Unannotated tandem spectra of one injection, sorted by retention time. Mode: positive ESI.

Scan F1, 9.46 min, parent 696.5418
- LARGE [over 25%]: 693.531, 694.034, 694.534
- MEDIUM [5 to 25%]: 115.111, 117.091, 173.153, 231.194, 685.016, 695.039
- SMALL [up to 5%]: 174.154, 233.172, 243.181, 278.716, 298.745, 538.423, 685.515, 686.022, 687.486, 687.997, 688.337, 688.481, 694.173

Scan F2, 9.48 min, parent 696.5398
- LARGE [over 25%]: 693.532, 694.034, 694.536
- MEDIUM [5 to 25%]: 117.091, 173.154, 685.023, 685.522, 695.033
- SMALL [up to 5%]: 115.113, 175.133, 231.195, 233.177, 272.194, 298.739, 485.342, 686.025, 687.999

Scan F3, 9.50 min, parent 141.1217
- LARGE [over 25%]: 112.087, 113.091
- MEDIUM [5 to 25%]: 98.070, 118.966

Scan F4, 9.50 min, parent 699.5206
- LARGE [over 25%]: 696.008, 696.511, 697.013, 697.511
- MEDIUM [5 to 25%]: 117.091, 173.155, 185.134, 309.280, 688.011, 695.534, 697.993
- SMALL [up to 5%]: 243.175, 314.213, 371.235, 372.255, 427.298, 447.300, 485.331, 523.470, 661.910, 687.496, 688.492

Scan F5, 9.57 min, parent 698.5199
- LARGE [over 25%]: 696.009, 696.509, 697.012
- MEDIUM [5 to 25%]: 231.193
- SMALL [up to 5%]: 115.113, 117.090, 173.153, 214.157, 289.236, 387.268, 561.388, 564.380, 601.428, 687.497, 687.991, 694.530, 695.040, 695.540, 695.921, 696.443

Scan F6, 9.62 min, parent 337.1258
- LARGE [over 25%]: 107.963, 167.924, 185.998, 190.902, 209.187, 301.188, 335.129, 335.185

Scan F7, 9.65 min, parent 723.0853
- LARGE [over 25%]: 115.109, 117.090, 173.150, 175.130, 231.190, 283.264, 307.260, 705.491, 714.543, 720.539, 720.629, 721.556
- MEDIUM [5 to 25%]: 115.078, 159.133, 224.166, 284.269, 308.272, 311.190, 337.286, 346.791, 467.316, 679.711

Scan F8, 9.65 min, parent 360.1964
- LARGE [over 25%]: 105.034, 163.075
- MEDIUM [5 to 25%]: 107.968, 153.095, 164.076, 190.041, 209.115, 251.170, 324.291, 358.217
- SMALL [up to 5%]: 106.036

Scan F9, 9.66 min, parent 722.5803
- LARGE [over 25%]: 173.152, 233.175, 283.263, 284.264, 714.034, 718.602, 720.634
- MEDIUM [5 to 25%]: 115.110, 117.092, 137.108, 175.128, 232.197, 234.179, 406.316, 667.477, 685.449, 715.051, 717.019, 719.557, 719.610, 719.647, 719.875

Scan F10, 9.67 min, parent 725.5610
- LARGE [over 25%]: 722.551, 723.053, 723.559
- MEDIUM [5 to 25%]: 115.113, 117.089, 133.085, 173.155, 269.719, 299.259, 307.748, 337.105, 347.278, 387.298, 391.820, 429.279, 544.789, 655.196, 714.524, 721.639, 722.409, 723.343, 724.043

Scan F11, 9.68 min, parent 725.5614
- LARGE [over 25%]: 722.550, 723.053, 723.555
- MEDIUM [5 to 25%]: 117.093, 173.154, 231.193, 714.034, 717.022, 724.057
- SMALL [up to 5%]: 115.113, 285.275, 289.235, 311.213, 337.108, 405.330, 429.276, 685.429, 714.541, 715.560, 721.317, 721.648, 723.639

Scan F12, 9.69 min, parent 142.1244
- LARGE [over 25%]: 112.087
- MEDIUM [5 to 25%]: 98.072, 103.956, 122.046

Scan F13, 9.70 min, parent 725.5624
- LARGE [over 25%]: 722.553, 723.054, 723.556, 724.056
- MEDIUM [5 to 25%]: 115.112, 117.091, 173.154, 231.191, 714.035, 714.539
- SMALL [up to 5%]: 115.075, 159.142, 175.131, 233.175, 269.719, 283.270, 347.278, 521.399, 685.428, 715.042, 717.021, 722.050

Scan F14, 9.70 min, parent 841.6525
- LARGE [over 25%]: 838.637, 839.139, 839.637
- MEDIUM [5 to 25%]: 115.112, 173.156, 227.201, 231.198, 233.180, 234.173, 261.207, 289.237, 337.102, 643.372, 714.480, 742.008, 809.675, 830.092, 833.609, 836.660, 837.621, 839.435, 840.144

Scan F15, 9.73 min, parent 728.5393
- LARGE [over 25%]: 725.031, 725.533, 726.033
- MEDIUM [5 to 25%]: 726.535, 727.035
- SMALL [up to 5%]: 115.112, 173.156, 214.153, 233.175, 272.198, 338.120, 347.284, 371.238, 429.293, 481.341, 485.346, 487.315, 602.426, 659.472, 686.451, 716.510, 725.186

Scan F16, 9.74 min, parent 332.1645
- LARGE [over 25%]: 149.059
- MEDIUM [5 to 25%]: 105.035, 150.064, 265.890, 295.182
- SMALL [up to 5%]: 100.029, 106.039, 107.970, 109.101, 113.063, 125.091, 141.112, 151.059, 165.926, 171.100, 201.114, 227.137, 235.165, 262.827, 270.870, 292.046, 330.212

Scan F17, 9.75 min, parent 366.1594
- LARGE [over 25%]: 112.959, 135.108, 163.144, 172.111, 207.136, 222.108, 224.038, 243.100, 244.099, 261.255, 276.752, 282.096, 287.265, 347.276

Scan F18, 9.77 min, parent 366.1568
- LARGE [over 25%]: 107.087, 129.986, 141.113, 147.116, 175.155, 193.189, 205.195, 213.133, 215.062, 243.098, 243.206, 255.970, 364.656

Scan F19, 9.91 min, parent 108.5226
- LARGE [over 25%]: 99.512
- MEDIUM [5 to 25%]: 90.508, 98.015
- SMALL [up to 5%]: 98.511, 99.172, 100.509

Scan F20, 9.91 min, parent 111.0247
- LARGE [over 25%]: 98.014, 100.013, 101.011, 109.018
- MEDIUM [5 to 25%]: 97.952, 99.012, 100.878, 100.956, 105.021

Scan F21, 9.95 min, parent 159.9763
- LARGE [over 25%]: 97.968, 135.946, 141.958
- MEDIUM [5 to 25%]: 89.941, 96.961, 98.970, 101.951, 113.965, 114.968, 115.964, 116.948, 116.976, 117.934, 122.971, 124.924, 127.976, 128.947, 131.974, 133.973, 140.953, 145.943, 153.960

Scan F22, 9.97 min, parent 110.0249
- LARGE [over 25%]: 90.008, 98.017, 99.012, 100.011, 101.011
- MEDIUM [5 to 25%]: 89.014, 90.947, 98.962

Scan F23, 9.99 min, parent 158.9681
- LARGE [over 25%]: 96.961, 97.969, 114.972, 117.935, 135.944, 141.960
- MEDIUM [5 to 25%]: 98.971, 111.969, 113.963, 115.966, 118.942, 124.967, 125.962, 126.967, 128.950, 130.942, 130.966, 131.973, 136.968, 143.081, 145.943, 153.957

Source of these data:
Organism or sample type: Homo sapiens
Mass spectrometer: maXis
Material: skin swab
Dataset: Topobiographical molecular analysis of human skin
